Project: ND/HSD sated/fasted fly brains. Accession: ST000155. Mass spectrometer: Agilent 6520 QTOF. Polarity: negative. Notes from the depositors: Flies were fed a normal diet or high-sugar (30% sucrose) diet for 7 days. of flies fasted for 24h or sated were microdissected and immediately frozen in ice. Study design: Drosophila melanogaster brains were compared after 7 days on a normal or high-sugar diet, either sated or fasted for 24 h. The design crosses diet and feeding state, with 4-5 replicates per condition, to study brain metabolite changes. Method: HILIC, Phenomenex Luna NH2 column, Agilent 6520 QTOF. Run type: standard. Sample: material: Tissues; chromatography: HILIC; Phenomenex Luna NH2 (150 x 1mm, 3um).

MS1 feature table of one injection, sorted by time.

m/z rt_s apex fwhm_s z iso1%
379.914 1814 7.2e2 7 - -
388.820 1814 5.7e2 16 - -
983.998 1815 1.1e3 105 - -
311.907 1815 9.4e2 8 - -
399.858 1815 8.6e2 8 - -
272.883 1815 8.5e2 17 - -
195.034 1815 6.4e2 20 - -
596.803 1815 6.1e2 16 - -
1031.977 1815 5.8e2 30 - -
339.897 1816 7.8e2 23 - -
155.061 1816 7.3e2 153 - -
434.975 1816 7.3e2 8 - -
478.833 1816 7.0e2 12 - -
550.770 1816 6.5e2 28 - -
275.107 1816 6.4e2 30 - -
313.903 1816 6.2e2 8 - -
554.821 1816 5.7e2 14 - -
700.794 1816 5.6e2 10 - -
272.880 1818 6.6e2 30 - -
115.076 1820 1.0e3 12 - -
312.983 1820 8.2e2 62 - -
657.791 1820 6.9e2 75 - -
356.994 1821 1.3e3 62 - -
94.981 1822 6.7e2 29 - -
275.880 1822 6.4e2 109 - -
706.999 1822 5.8e2 32 - -
285.047 1823 1.2e3 39 - -
311.904 1823 9.7e2 11 - -
537.809 1823 6.6e2 18 - -
538.798 1823 5.2e2 26 - -
260.919 1824 1.1e3 53 - -
253.020 1824 1.1e3 40 - -
247.048 1824 8.3e2 6 - -
353.857 1824 6.8e2 34 - -
134.971 1824 5.7e2 18 - -
516.799 1824 5.2e2 10 - -
177.040 1825 9.8e2 12 - -
371.868 1825 8.0e2 60 - -
198.954 1825 6.4e2 16 - -
330.982 1825 6.1e2 10 - -
441.872 1826 7.7e2 46 - -
537.805 1826 7.0e2 50 - -
312.988 1826 5.9e2 6 - -
434.969 1827 8.7e2 9 - -
293.174 1827 5.5e2 9 - -
399.863 1828 1.1e3 53 - -
314.903 1828 9.5e2 22 - -
209.066 1828 7.1e2 30 - -
374.855 1828 6.9e2 15 - -
313.906 1828 5.4e2 21 - -
413.874 1829 1.2e3 22 - -
330.849 1829 6.4e2 13 - -
434.975 1829 6.1e2 5 - -
285.045 1830 1.3e3 14 - -
165.021 1830 1.3e3 18 - -
196.902 1830 6.6e2 9 - -
212.915 1831 9.1e2 24 - -
807.985 1831 6.5e2 8 - -
435.087 1832 1.0e3 13 - -
413.823 1833 1.0e3 22 - -
354.855 1833 9.1e2 39 - -
115.079 1833 6.9e2 18 - -
478.837 1833 5.8e2 20 - -
235.179 1834 1.0e3 6 - -
138.939 1835 7.9e2 27 - -
379.910 1835 7.3e2 22 - -
516.805 1835 6.2e2 22 - -
372.867 1835 5.6e2 16 - -
356.845 1835 5.4e2 24 - -
358.883 1836 8.9e2 10 - -
174.063 1836 5.5e2 9 - -
177.042 1837 9.7e2 32 - -
247.053 1837 9.2e2 13 - -
117.000 1837 5.7e2 11 - -
233.046 1838 1.0e3 19 - -
129.089 1838 5.3e2 13 - -
150.935 1839 1.3e3 31 - -
214.913 1839 1.2e3 154 - -
596.816 1840 6.7e2 7 - -
287.911 1841 8.5e2 52 - -
199.168 1841 8.5e2 22 - -
233.042 1842 9.3e2 5 - -
212.075 1842 5.9e2 29 - -
235.182 1844 1.2e3 34 - -
983.986 1844 7.7e2 9 - -
293.177 1844 6.5e2 18 - -
198.952 1844 5.9e2 17 - -
254.909 1844 5.7e2 6 - -
247.049 1845 8.3e2 8 - -
275.108 1845 6.4e2 14 - -
129.092 1845 5.7e2 17 - -
174.056 1846 7.1e2 6 - -
339.899 1846 6.4e2 9 - -
356.994 1847 1.2e3 81 - -
312.985 1847 6.5e2 8 - -
141.017 1847 6.3e2 36 - -
311.906 1848 1.1e3 26 - -
233.047 1848 8.4e2 6 - -
371.863 1848 5.2e2 4 - -
580.813 1850 1.1e3 60 1 51
176.930 1850 8.6e2 20 - -
289.908 1851 5.2e2 12 - -
272.878 1852 5.3e2 27 - -
490.800 1853 8.8e2 75 - -
371.869 1853 5.8e2 10 - -
233.045 1854 1.1e3 44 - -
193.055 1854 9.9e2 15 - -
314.904 1854 9.7e2 32 - -
339.894 1855 6.4e2 12 - -
275.106 1855 5.4e2 7 - -
441.867 1856 1.0e3 7 - -
374.856 1856 7.8e2 18 - -
94.981 1856 6.3e2 54 - -
254.904 1856 5.8e2 10 - -
276.933 1856 5.4e2 23 - -
640.784 1856 5.3e2 30 - -
435.085 1857 1.3e3 48 - -
174.059 1857 6.2e2 33 - -
358.881 1858 1.0e3 19 - -
413.825 1858 8.5e2 10 - -
168.965 1858 6.9e2 23 - -
622.823 1858 5.2e2 75 - -
330.916 1859 8.5e2 28 - -
135.971 1859 6.1e2 16 - -
293.888 1860 1.2e3 9 - -
441.874 1860 6.5e2 11 - -
579.822 1861 9.8e2 5 - -
413.873 1861 7.5e2 6 - -
595.780 1861 6.0e2 19 - -
519.853 1863 9.6e2 15 - -
176.934 1863 6.3e2 7 - -
655.794 1863 6.1e2 37 - -
114.926 1864 9.0e2 64 - -
253.018 1864 8.5e2 7 - -
199.170 1864 8.2e2 66 - -
254.909 1864 6.2e2 14 - -
552.818 1865 1.3e3 96 - -
150.937 1865 1.1e3 8 - -
1015.984 1865 9.7e2 49 - -
374.851 1865 6.7e2 16 - -
339.901 1865 6.2e2 13 - -
312.981 1865 5.4e2 17 - -
364.888 1866 9.5e2 47 - -
209.068 1866 8.9e2 18 - -
372.868 1866 5.5e2 10 - -
294.892 1867 9.4e2 9 - -
371.866 1867 6.4e2 32 - -
366.887 1867 5.7e2 20 - -
193.052 1868 1.1e3 4 - -
212.914 1868 8.4e2 30 - -
553.817 1868 6.6e2 37 - -
379.907 1868 6.3e2 33 - -
639.782 1868 5.9e2 59 - -
537.804 1868 5.7e2 23 - -
137.935 1869 9.8e2 29 - -
256.234 1870 5.8e2 12 - -
247.049 1871 8.5e2 12 - -
195.033 1871 7.2e2 39 - -
165.020 1872 8.7e2 21 - -
209.065 1872 7.8e2 5 - -
1031.979 1872 6.8e2 84 - -
354.859 1872 6.2e2 13 - -
212.075 1873 6.1e2 20 - -
193.056 1875 8.1e2 12 - -
372.867 1875 7.4e2 23 - -
117.000 1875 6.1e2 7 - -
285.047 1877 1.3e3 99 - -
176.929 1877 5.6e2 11 - -
579.815 1878 9.9e2 63 - -
294.888 1878 9.8e2 9 - -
638.785 1880 1.1e3 73 - -
209.069 1880 9.0e2 29 - -
196.906 1880 8.8e2 36 - -
287.909 1880 8.0e2 15 - -
358.879 1881 1.1e3 51 - -
311.907 1881 9.7e2 38 - -
417.078 1881 7.5e2 42 - -
272.879 1881 6.5e2 5 - -
150.935 1882 1.3e3 19 - -
441.870 1884 1.0e3 46 - -
294.892 1884 1.0e3 6 - -
413.825 1884 8.7e2 11 - -
314.904 1884 8.6e2 10 - -
176.932 1885 9.7e2 10 - -
137.939 1885 7.2e2 8 - -
478.836 1885 6.3e2 77 - -
416.873 1886 8.6e2 24 - -
554.818 1886 6.9e2 20 - -
490.806 1886 6.8e2 7 - -
330.914 1886 6.6e2 18 - -
596.814 1886 5.5e2 7 - -
165.019 1887 1.0e3 24 - -
254.906 1887 7.8e2 36 - -
727.993 1887 6.1e2 37 - -
294.889 1888 1.0e3 41 - -
379.909 1888 6.7e2 11 - -
134.973 1888 5.4e2 48 - -
253.020 1889 8.9e2 22 - -
339.897 1889 6.5e2 56 - -
205.160 1889 6.4e2 48 - -
